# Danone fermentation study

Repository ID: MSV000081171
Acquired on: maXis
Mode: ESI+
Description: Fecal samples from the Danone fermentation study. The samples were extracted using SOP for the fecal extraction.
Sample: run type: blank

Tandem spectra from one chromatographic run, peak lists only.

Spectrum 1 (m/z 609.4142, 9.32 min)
strong (>30%): 609.412
medium (5-30%): 81.031 117.091 215.139 302.208 582.891 101.096 389.264 286.864 363.911 166.133 175.132
weak (<5%): 563.389 247.808 606.522 546.393 342.727 324.241 604.292

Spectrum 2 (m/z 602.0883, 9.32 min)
strong (>30%): 117.088 81.032 215.145 166.127 244.176 186.127 429.304 599.464 100.114 487.311 101.073 284.871 380.743 400.755 586.833 87.043 186.102 190.887 406.792
medium (5-30%): 158.989 165.895 177.128 496.823 597.472 319.179 370.226 371.253 476.326

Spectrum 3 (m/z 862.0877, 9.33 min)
strong (>30%): 87.044 200.124
medium (5-30%): 203.127 117.088 81.031 145.089 175.131 258.165 233.177 87.070 316.205 244.163 190.904 234.192 632.398 157.118 417.250 573.385 705.435 287.685 359.814 381.086 551.281 622.431 765.495 858.564 365.159 272.171 313.722 331.008 345.244 707.442 229.136 325.202 337.242 858.007

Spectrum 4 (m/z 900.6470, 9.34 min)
strong (>30%): 900.653 175.132 233.175
medium (5-30%): 117.089 899.134 244.166 337.114 447.310 894.745 898.158 329.191 331.213 101.094 541.411 898.649 273.188 118.094 897.637 893.538 561.366 735.553 841.961 87.046 621.441 167.963 120.088 843.242 892.798 640.431 198.118 338.100

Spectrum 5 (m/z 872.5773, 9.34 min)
strong (>30%): 872.577 870.604
medium (5-30%): 870.104 87.044 849.573 850.081
weak (<5%): 337.103 365.144 200.123 175.131 287.195 115.076 81.031 850.588 203.125 383.263 101.097 409.262 515.316 349.269 229.136 305.869 387.236 851.071 868.764 554.878 651.430 99.079 264.187 331.237 741.985 313.202 503.327 533.344 869.137 821.080

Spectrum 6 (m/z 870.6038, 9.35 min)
strong (>30%): 870.601 87.044 849.578 850.078
medium (5-30%): 337.105 867.621 850.580 99.083 175.130 851.075 338.103 365.131 868.115 117.088 447.280 203.124 329.194 632.777 115.072 820.560 325.191 677.449 835.583 867.683 577.527 330.227 456.092 793.530 309.273 413.919 719.490 770.535 849.149 233.173 311.735 531.530

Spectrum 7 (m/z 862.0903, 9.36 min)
strong (>30%): 87.044 229.145 203.127 200.122
medium (5-30%): 233.174 258.161 319.211 145.087 101.094 316.204 284.705 117.090 99.078 287.187 206.136 523.383 81.030 337.103 261.168 86.016 679.487 365.133 313.723 408.303 190.897 291.216 345.222 417.239 159.136 201.129 823.539 166.128 175.121
weak (<5%): 563.408 859.595 143.089

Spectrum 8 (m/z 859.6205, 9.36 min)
strong (>30%): 87.044 200.121
medium (5-30%): 258.165 175.132 287.183 190.903 229.141 203.129 261.172 858.070 117.090 291.218 186.120 316.202 233.173 817.560 81.030 145.084 284.708 337.110 824.540 157.121 197.122 229.078 299.738 294.182
weak (<5%): 159.137 285.211 197.086 546.379 823.546 215.148 621.387 202.022 820.353 413.765

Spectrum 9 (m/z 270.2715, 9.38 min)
strong (>30%): 101.073 238.119 158.155 230.125

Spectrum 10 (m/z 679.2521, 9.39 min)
strong (>30%): 365.136 337.105
medium (5-30%): 366.137 677.406 338.111 367.141
weak (<5%): 676.457 677.304 631.405 87.045 117.088 607.399 190.903 158.123 449.291 339.103 360.160 185.119 215.141 233.156 231.163 81.030 88.048 175.134 192.131 219.992 130.100 294.937 331.154 215.166 364.926 675.965 185.943 367.084 473.270 508.824

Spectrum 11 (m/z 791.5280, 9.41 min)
strong (>30%): 791.534 789.055 190.905 789.552 284.819
medium (5-30%): 87.045 157.124 787.556 747.479 177.117 81.033 768.534 367.206 328.206 773.524 132.957 338.101 229.154 406.814 337.113 323.214 527.381 345.164 510.275 273.211 365.140 99.082 359.812 707.521 131.020 211.097 358.823 125.087 207.141 353.225 485.304

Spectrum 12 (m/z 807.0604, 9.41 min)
strong (>30%): 807.059 805.529 804.585
medium (5-30%): 804.076 727.505 233.171 338.116 745.181 157.121 206.142 296.190 186.124 284.225 175.133 374.194 325.225 137.109 322.150 115.075 258.166 337.104 687.995 217.153 466.298 229.142 323.205 365.131 495.821 747.534 773.727 235.161 100.083 200.121 465.336 117.089 316.205

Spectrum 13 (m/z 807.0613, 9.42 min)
strong (>30%): 117.092 805.524 229.144 466.293 805.080 87.043 804.585 206.143 516.337 99.081 804.070 190.901 215.155 467.297 217.101 261.171 245.171 555.402 728.513 411.257 604.433 177.000 233.173 313.203 316.159
medium (5-30%): 765.485 101.096 261.106 302.206 314.139 360.248 237.148 389.275 708.378 258.165 115.077

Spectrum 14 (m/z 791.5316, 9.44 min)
strong (>30%): 791.533
medium (5-30%): 789.053 337.110 789.564 235.173 190.903 157.125 768.538 293.201 177.123 445.226 206.140 789.496 115.074 769.030 99.091 429.286 601.388 788.562 101.101 585.405 282.824 739.482 264.171
weak (<5%): 107.874 771.035 788.971 175.136 291.220 356.123 745.615 789.169 87.049 189.911 627.018 643.422

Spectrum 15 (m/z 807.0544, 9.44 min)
strong (>30%): 807.057
medium (5-30%): 805.520 804.573 466.301 804.075 117.091 805.092 322.731 759.529 87.044 804.170 336.977 323.732 530.265 81.032 801.705 804.765 97.065 317.888 322.218 337.108 727.995 101.076 241.137 130.065 390.031 302.706 585.400 762.362 584.377 701.473 467.010 785.520 175.129 368.208 679.495

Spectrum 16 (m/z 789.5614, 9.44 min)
strong (>30%): 786.024 785.540 787.063 787.571 157.127 115.078 786.512 786.578 87.044 337.098 787.520 99.075 158.127 173.074 355.245 177.121 669.672 740.510 785.963 328.900 769.031
medium (5-30%): 510.266 769.524 235.166 291.223 338.119 731.472 119.092 337.861 406.306 419.023 452.283 625.419 770.029 203.964 689.451

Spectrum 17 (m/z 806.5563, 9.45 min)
strong (>30%): 806.553
medium (5-30%): 804.090 804.588 157.125 759.509 175.130 313.196 466.295
weak (<5%): 358.275 491.191 293.204 311.231 649.425 799.199 159.141 193.017 786.037 101.072 177.120 345.217 802.358 253.848 666.027 803.901 322.174 355.084 403.278 200.123 550.668 727.482 802.881 301.011 365.133 702.360 87.042 287.182

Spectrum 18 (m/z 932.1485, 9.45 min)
strong (>30%): 932.152
medium (5-30%): 930.629 929.669 337.106 930.167 929.166 844.045 902.104 208.913 233.085 81.032 914.901 563.365
weak (<5%): 158.125 273.183 872.157 486.709 255.159 437.295 233.176 362.259 882.005 881.586 930.107 851.698 75.044 87.042 397.769 835.058 845.712 287.191 436.260 928.436 375.218 389.286 547.744

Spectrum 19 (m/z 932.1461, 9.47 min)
strong (>30%): 932.146
medium (5-30%): 930.635 929.166 929.662 930.168 117.091 873.723 487.323 854.593
weak (<5%): 435.827 853.575 891.378 445.278 835.659 337.102 922.150 927.072 545.385 287.185 505.333 670.466 869.580 888.634 767.399 363.918 302.208 930.040 185.136 302.822 310.265 699.962 845.083 101.068 258.017 121.030 157.105

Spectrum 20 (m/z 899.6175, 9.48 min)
strong (>30%): 899.622 879.107 87.044
medium (5-30%): 878.591 365.137 319.224 185.115 896.625 117.088 261.171 880.090 841.242 879.619 879.586 475.289 855.583 897.300 891.631 157.126 823.544 893.571 213.118 81.031 357.283 850.073 345.229 313.201 459.322 814.531 886.653 897.652 763.475

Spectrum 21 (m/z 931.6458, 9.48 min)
strong (>30%): 931.644
medium (5-30%): 929.664 929.176 233.173 337.101
weak (<5%): 310.965 99.079 757.536 376.064 929.056 596.433 881.203 545.360 251.180 587.559 806.542 880.934 186.120 291.180 844.073 901.614 334.889 355.293 447.800 641.440 215.143 102.075 190.897 843.556 175.132 707.029 821.042 206.871 727.992 763.500 216.132

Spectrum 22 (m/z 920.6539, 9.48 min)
strong (>30%): 677.983 789.989 916.626 175.131 233.176 117.089 291.212 917.117 255.155 918.959
medium (5-30%): 244.142 115.074 214.144 916.118 321.931 87.044 101.093 331.226 565.965 229.919 299.926 453.951 202.127 215.153 917.992 389.259 157.102 675.979 893.598 186.124 917.627 851.549 302.209 454.932 337.093 317.943

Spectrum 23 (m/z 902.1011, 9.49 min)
strong (>30%): 902.101 899.622
medium (5-30%): 899.123 900.123 87.045 878.600 879.099
weak (<5%): 117.089 337.101 200.121 175.134 341.199 849.570 880.100 898.662 272.174 374.250 900.521 899.427 101.072 587.551 815.569 879.571 258.161 573.361 662.473 865.417 159.139 639.441 850.088 899.752 900.316 115.076 229.140 846.951 851.261

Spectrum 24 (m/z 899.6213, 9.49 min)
strong (>30%): 87.044 899.618 879.098 878.589 879.602
medium (5-30%): 896.608 587.539 897.647 233.179 475.282 186.135 897.979 117.095 229.138 589.385 897.129 894.197 673.426 842.705 878.498 157.126 341.194 826.596 175.060 261.170 591.358 509.312

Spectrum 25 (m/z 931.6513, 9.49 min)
strong (>30%): 931.642
medium (5-30%): 929.169 929.671 117.091
weak (<5%): 233.172 337.103 928.168 99.077 929.594 330.727 385.740 409.283 928.647 337.075 855.162 176.141 629.079 929.419 371.242 429.824 448.305 175.132 349.264 365.134 641.953 844.598 157.125 843.575 853.593 924.729 883.078 902.093 148.981 880.956 899.960

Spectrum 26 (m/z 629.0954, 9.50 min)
strong (>30%): 629.100
medium (5-30%): 215.156 117.090 186.125 81.030 267.186 273.191 626.426 364.240 446.128 625.504 190.899 208.914 305.878
weak (<5%): 302.210 185.115 625.377 550.712 133.086 217.178 389.254 107.965

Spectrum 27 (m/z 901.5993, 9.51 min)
strong (>30%): 901.599 899.126
medium (5-30%): 899.620 87.043 879.101 878.586
weak (<5%): 81.032 899.289 879.609 880.086 898.950 203.128 261.169 117.088 897.660 316.710 814.527 850.074 115.075 287.693 99.082 293.214 258.158 880.612 737.498 237.099 285.168 765.508 865.157 899.882 337.099 475.290 899.386 623.811 272.186 849.576

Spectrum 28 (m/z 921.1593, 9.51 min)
strong (>30%): 175.133 117.090 233.177 337.104 789.980 244.167 677.972 919.635 917.119 87.045
medium (5-30%): 916.610 234.179 302.213 919.299 259.936 291.214 302.706 247.933 677.925 679.464 215.145 447.292 919.352 227.928 319.928 81.032 186.120 346.240 339.233 273.187 324.682 317.937 248.915 331.207 503.312 313.199

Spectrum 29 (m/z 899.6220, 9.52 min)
strong (>30%): 899.622 879.097
medium (5-30%): 87.044 897.646 878.587 897.138 896.645 200.121 735.440 337.106 849.574 814.538 897.961 271.150 81.031 169.084 841.567 879.585 851.084
weak (<5%): 99.082 449.128 797.530 823.546 827.063 386.272 177.165 200.145 475.280 812.803

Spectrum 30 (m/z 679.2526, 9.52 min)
strong (>30%): 365.135 337.105
medium (5-30%): 677.405 366.137 631.406 338.109
weak (<5%): 339.109 675.449 677.475 675.962 175.135 367.152 364.011 366.010 249.147 632.415 171.042 515.313 231.148 336.988 511.154 521.386 259.101 381.386 366.066 607.393 316.198 388.255 365.017 407.260 165.903 297.168
